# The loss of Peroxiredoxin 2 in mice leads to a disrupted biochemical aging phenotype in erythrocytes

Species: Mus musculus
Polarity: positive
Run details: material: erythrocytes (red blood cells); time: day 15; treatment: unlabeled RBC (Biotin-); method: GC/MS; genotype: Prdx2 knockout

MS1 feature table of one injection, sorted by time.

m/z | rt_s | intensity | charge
96.0 | 679 | 6.9e4 | -
206.7 | 680 | 2.2e5 | -
205.7 | 680 | 6.7e4 | -
146.5 | 681 | 9.2e4 | -
144.3 | 681 | 1.9e5 | -
285.3 | 681 | 1.4e5 | -
270.4 | 681 | 9.2e4 | -
100.1 | 681 | 6.6e4 | -
184.6 | 681 | 6.2e4 | -
111.0 | 681 | 6.1e4 | -
201.2 | 681 | 2.4e5 | 1
133.1 | 681 | 2.4e5 | -
56.2 | 681 | 1.9e5 | -
95.2 | 681 | 1.8e5 | -
97.1 | 681 | 1.8e5 | -
311.4 | 681 | 1.7e5 | -
128.1 | 681 | 1.7e5 | -
67.1 | 681 | 1.5e5 | -
83.0 | 681 | 1.4e5 | -
143.0 | 681 | 1.3e5 | -
81.1 | 681 | 1.2e5 | -
70.2 | 681 | 1.1e5 | -
98.2 | 681 | 1.0e5 | -
109.2 | 681 | 8.6e4 | -
268.8 | 681 | 8.5e4 | -
99.0 | 681 | 8.3e4 | -
309.7 | 681 | 7.6e4 | -
89.1 | 681 | 7.6e4 | -
58.1 | 681 | 7.1e4 | -
200.6 | 681 | 6.9e4 | -
185.2 | 681 | 6.4e4 | -
255.2 | 681 | 6.3e4 | -
71.1 | 682 | 2.3e5 | -
115.2 | 682 | 1.6e5 | -
187.3 | 682 | 1.6e5 | 1
61.1 | 682 | 1.1e5 | -
54.2 | 682 | 1.1e5 | -
96.1 | 682 | 1.1e5 | -
159.2 | 682 | 1.0e5 | -
97.9 | 682 | 1.0e5 | -
59.1 | 682 | 9.6e4 | -
269.3 | 682 | 8.4e4 | -
134.1 | 682 | 7.7e4 | -
114.2 | 682 | 7.7e4 | -
85.2 | 682 | 7.4e4 | -
53.2 | 682 | 7.0e4 | -
93.1 | 682 | 6.8e4 | -
171.3 | 682 | 6.8e4 | -
79.1 | 682 | 6.3e4 | -
148.2 | 683 | 6.1e4 | -
72.4 | 684 | 1.2e5 | -
282.3 | 684 | 6.7e4 | -
206.3 | 686 | 1.3e5 | -
191.1 | 686 | 8.2e4 | -
355.2 | 687 | 2.0e5 | 1
281.1 | 687 | 1.8e5 | -
221.2 | 687 | 1.3e5 | -
146.2 | 688 | 6.5e4 | -
75.4 | 688 | 6.3e4 | -
76.9 | 690 | 6.8e4 | -
96.2 | 690 | 7.6e4 | -
206.4 | 691 | 8.2e4 | -
265.2 | 692 | 2.2e5 | 1
72.2 | 692 | 1.2e5 | -
102.9 | 692 | 1.1e5 | -
303.2 | 692 | 1.0e5 | -
367.3 | 692 | 9.9e4 | -
189.3 | 692 | 6.9e4 | -
190.2 | 692 | 6.3e4 | -
221.2 | 693 | 2.1e5 | 1
304.4 | 693 | 2.0e5 | -
128.9 | 693 | 1.7e5 | -
133.0 | 693 | 1.5e5 | -
291.1 | 693 | 8.4e4 | -
146.1 | 693 | 8.4e4 | -
131.4 | 693 | 7.3e4 | -
55.2 | 693 | 1.2e5 | -
129.3 | 693 | 7.3e4 | -
131.1 | 693 | 6.3e4 | -
69.1 | 694 | 6.2e4 | -
74.5 | 695 | 1.0e5 | -
209.2 | 695 | 1.0e5 | -
299.2 | 697 | 1.0e5 | -
221.1 | 697 | 6.9e4 | -
115.1 | 697 | 1.0e5 | -
118.1 | 697 | 8.0e4 | -
90.2 | 697 | 2.9e5 | -
104.1 | 697 | 2.6e5 | -
71.1 | 697 | 2.6e5 | -
78.1 | 697 | 2.2e5 | -
119.1 | 697 | 2.0e5 | -
70.1 | 697 | 1.8e5 | -
79.1 | 697 | 1.7e5 | -
77.0 | 697 | 1.7e5 | -
56.2 | 697 | 1.5e5 | -
103.2 | 697 | 1.4e5 | -
69.1 | 697 | 1.4e5 | -
65.1 | 697 | 1.3e5 | -
85.2 | 697 | 1.2e5 | -
117.1 | 697 | 1.1e5 | -
